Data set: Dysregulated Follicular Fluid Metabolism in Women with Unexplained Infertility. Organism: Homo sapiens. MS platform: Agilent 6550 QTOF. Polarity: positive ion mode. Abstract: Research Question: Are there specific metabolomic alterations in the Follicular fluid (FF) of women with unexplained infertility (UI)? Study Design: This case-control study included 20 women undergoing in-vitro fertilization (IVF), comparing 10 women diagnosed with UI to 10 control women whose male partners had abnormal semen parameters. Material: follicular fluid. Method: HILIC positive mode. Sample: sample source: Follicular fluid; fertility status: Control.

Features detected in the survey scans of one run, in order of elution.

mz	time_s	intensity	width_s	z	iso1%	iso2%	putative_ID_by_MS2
483.2912	431	2.3e4	53	1	31	-
333.1056	431	1.9e4	27	1	17	-
146.0912	431	1.9e4	14	-	-	-
554.3281	431	1.8e4	35	1	32	-
164.0272	431	1.7e4	14	-	-	-
129.0644	434	2.7e5	14	-	-	-
297.1449	434	3.7e4	33	-	-	-
158.0615	434	2.4e4	31	-	-	-
171.1485	434	2.2e4	60	-	-	-
116.1057	434	2.1e4	49	-	-	-
175.0886	434	1.8e4	31	-	-	-
262.0692	434	1.4e4	24	-	-	-
262.1260	438	5.4e4	13	-	-	-
302.1180	438	3.5e4	13	-	-	-
280.1359	438	3.4e4	24	-	-	-
130.1573	438	2.9e4	55	-	-	-
352.1869	438	2.2e4	33	-	-	-
326.1715	438	2.2e4	33	1	21	-
255.1349	438	1.9e4	33	1	18	-
281.1495	438	1.7e4	31	1	21	-
423.2245	438	1.6e4	33	-	-	-
102.1265	438	1.3e4	52	-	-	-
175.1177	441	1.2e6	31	1	6	1	C6H15N4O2+
161.1267	441	2.2e5	24	-	-	-
130.0859	441	1.6e5	20	1	6	-
147.1127	441	5.8e4	13	1	10	-
283.1295	441	4.7e4	30	-	-	-
189.1327	441	3.7e4	31	-	-	-
116.0694	441	3.5e4	27	-	-	-
158.0903	441	2.4e4	31	-	-	-
609.2750	441	2.0e4	33	-	-	-
354.1662	441	2.0e4	33	-	-	-
397.2083	441	1.7e4	33	1	25	-
130.0488	444	4.8e5	13	1	5	-
147.0749	444	1.6e5	13	-	-	-
169.0564	444	1.5e5	13	-	-	-
170.0904	444	1.1e5	19	1	8	-
191.0382	444	7.9e4	13	-	-	-
212.0927	444	7.1e4	27	1	10	4
124.0856	444	4.4e4	26	1	8	-
118.0854	444	4.3e4	76	1	6	-
151.0461	444	3.3e4	10	-	-	-
338.1710	444	1.3e4	26	-	-	-
258.1083	447	8.3e5	12	1	8	1	C8H21NO6P+
280.0898	447	2.4e5	9	-	-	-
104.1060	447	1.3e5	12	-	-	-
337.1688	447	2.2e4	12	-	-	-
221.0164	447	1.6e4	9	-	-	-
323.1767	447	1.4e4	26	-	-	-
385.1721	451	1.9e5	10	1	14	5
385.2077	451	1.5e5	20	1	15	-
413.2147	451	1.3e5	10	-	-	-
399.2236	451	9.8e4	20	1	17	-
239.1061	457	1.2e7	20	1	13	6
477.2019	457	4.1e6	13	1	18	9	C16H37N4O8S2+
975.3795	457	1.0e6	13	1	39	26
715.2992	457	3.5e5	13	1	26	15
953.3961	457	1.5e5	13	1	39	22
221.0932	457	6.8e4	17	1	9	4
131.1163	457	3.3e4	20	-	-	-
991.3490	457	1.9e4	13	1	41	32
157.1325	457	1.8e4	17	-	-	-
503.1936	457	1.6e4	17	-	-	-
237.0879	457	1.3e4	17	-	-	-
499.1836	461	1.8e6	23	1	19	9
737.2813	461	1.5e6	20	1	30	17
515.1557	461	8.1e4	17	1	20	-	C16H36KN4O8S2+
753.2517	461	5.4e4	17	1	27	23
176.1015	461	3.0e4	13	-	-	-
261.0861	464	2.7e6	23	1	9	3
277.0599	464	3.3e5	23	1	8	10
394.1722	464	1.3e5	13	1	16	5
521.1638	464	5.4e4	13	1	21	10
450.1897	464	4.7e4	17	1	21	9
159.0745	464	3.5e4	13	-	-	-
781.2428	464	2.8e4	13	-	-	-
436.1802	464	1.7e4	13	-	-	-
521.2250	464	1.7e4	17	1	24	-
847.3721	464	1.3e4	17	1	43	-
354.2026	468	1.2e5	26	1	15	4
283.0674	468	8.3e4	17	1	9	4
473.1557	468	5.6e4	13	1	18	10
198.0830	468	3.0e4	13	-	-	-
309.1630	468	2.6e4	17	1	18	-
351.2028	468	2.6e4	20	-	-	-
339.2026	468	2.5e4	20	-	-	-
543.1454	468	1.9e4	13	1	18	-
338.1708	468	1.3e4	31	-	-	-
299.0405	468	1.3e4	17	-	-	-
156.0753	470	5.0e5	39	1	6	-
110.0704	470	3.4e5	35	1	6	-
175.1174	470	2.9e5	39	1	7	1
298.1765	470	4.6e4	53	1	18	5
369.2127	470	4.3e4	65	1	21	-
305.1108	470	3.4e4	24	-	-	-
234.0946	470	3.2e4	16	-	-	-
440.2491	470	2.7e4	65	-	-	-
255.1348	470	1.8e4	69	-	-	-
397.2077	470	1.6e4	97	-	-	-
511.2863	470	1.5e4	58	-	-	-
452.2493	470	1.4e4	69	-	-	-
483.2909	470	1.3e4	53	-	-	-
116.0693	470	1.3e4	117	-	-	-
376.1480	470	1.3e4	20	-	-	-
333.1057	474	2.3e4	75	1	17	-
178.0566	474	2.3e4	27	-	-	-
281.1495	474	1.5e4	82	-	-	-
395.2285	474	1.4e4	74	-	-	-
383.2283	474	1.3e4	69	-	-	-
365.2003	478	7.1e4	18	1	23	-
283.1295	478	5.2e4	158	-	-	-
266.1201	478	2.5e4	14	1	15	-
354.1661	478	2.5e4	150	-	-	-
326.1712	478	2.2e4	74	-	-	-
308.1606	478	2.1e4	78	-	-	-
527.1529	478	2.0e4	18	1	18	-
248.1101	478	1.9e4	14	-	-	-
141.0642	478	1.7e4	24	-	-	-
309.1270	481	1.3e5	22	1	12	2
291.1164	481	3.8e4	22	1	13	-
273.1052	481	3.1e4	22	1	14	-
331.1092	481	2.0e4	14	-	-	-
229.1163	484	1.6e4	22	-	-	-
322.1758	484	1.5e4	97	-	-	-
352.1867	488	2.8e4	117	-	-	-
247.0905	488	2.4e4	15	-	-	-
324.1911	488	2.0e4	69	-	-	-
320.1602	496	2.4e4	153	-	-	-
218.1111	504	2.9e4	12	-	-	-
336.1555	504	2.4e4	153	-	-	-
262.0701	504	2.4e4	61	-	-	-
423.2233	504	2.0e4	113	-	-	-
249.0742	507	6.3e4	143	1	12	-
111.0520	507	3.0e4	51	-	-	-
337.1690	511	2.5e5	19	1	15	-
157.0590	511	3.6e4	23	-	-	-
350.1707	511	3.2e4	158	1	25	-
323.1763	511	2.5e4	27	-	-	-
297.1449	514	5.4e4	145	-	-	-
368.1812	514	1.7e4	137	-	-	-
279.1343	519	3.8e4	161	-	-	-
265.1184	519	1.3e4	158	-	-	-
269.1217	523	4.3e4	16	-	-	-
198.0849	523	2.8e4	21	-	-	-
609.2749	526	1.9e4	150	-	-	-
116.1057	539	7.4e4	137	-	-	-
118.0854	539	6.5e4	157	-	-	-
220.1147	543	1.8e4	32	1	11	-
154.0957	551	2.9e4	31	1	9	-
332.1432	551	2.1e4	51	-	-	-
318.1269	555	3.2e5	28	1	14	2
198.0849	555	3.6e4	31	1	10	-
275.1004	555	3.4e4	91	-	-	-
238.1161	555	2.9e4	31	-	-	-
300.1162	555	2.7e4	31	1	19	-
250.9851	555	2.5e4	52	-	-	-
455.1145	563	4.2e4	59	1	23	-
237.0581	566	2.2e4	71	-	-	-
130.0486	574	1.2e5	91	-	-	-
212.0928	574	1.1e5	159	1	10	-
147.0747	574	4.6e4	84	-	-	-
235.0593	578	6.3e5	75	1	10	-
361.0910	587	3.3e4	63	1	23	-
318.1881	590	2.5e4	20	1	17	-
295.1296	611	1.8e4	79	-	-	-
177.0560	614	1.8e5	63	1	10	4
116.9987	614	4.7e4	67	-	-	-
149.0244	614	4.0e4	71	1	9	-
131.0143	614	2.8e4	67	-	-	-
161.0440	614	1.9e4	67	-	-	-
173.0903	652	1.2e5	20	1	7	-
159.0459	660	6.2e5	38	1	9	-
135.0092	660	2.0e5	34	1	7	-
137.0246	660	5.8e4	37	1	8	-
191.0712	660	3.5e4	121	-	-	-
217.0867	660	2.7e4	110	-	-	-
161.0602	660	2.2e4	38	-	-	-
361.0909	663	3.3e4	25	1	22	9
259.0906	663	1.3e4	20	1	24	-
212.0926	668	1.1e5	47	1	10	-
455.1144	668	2.9e4	25	1	26	10
204.0663	680	4.0e4	63	1	12	6
334.1763	688	1.4e4	404	1	19	-
290.1569	693	6.1e4	28	1	15	2
258.1423	713	2.1e4	25	1	13	-
210.0737	726	2.2e4	20	-	-	-
139.0485	733	5.3e4	37	1	9	-
156.1363	737	3.4e4	369	-	-	-
276.1415	742	8.1e4	20	1	14	-
142.1208	745	1.4e4	352	-	-	-
309.1268	755	1.2e5	20	1	11	-	C11H21N2O8+
331.1082	755	1.5e4	20	-	-	-
129.1009	755	1.4e4	392	-	-	-
291.1166	755	1.3e4	20	-	-	-
171.1474	765	4.4e4	372	-	-	-
138.1260	765	1.8e4	370	1	13	-
159.1112	771	1.3e4	358	-	-	-
262.1259	779	4.2e4	26	1	11	-
275.1184	779	2.1e4	16	-	-	-
347.0913	824	1.8e4	25	1	14	11
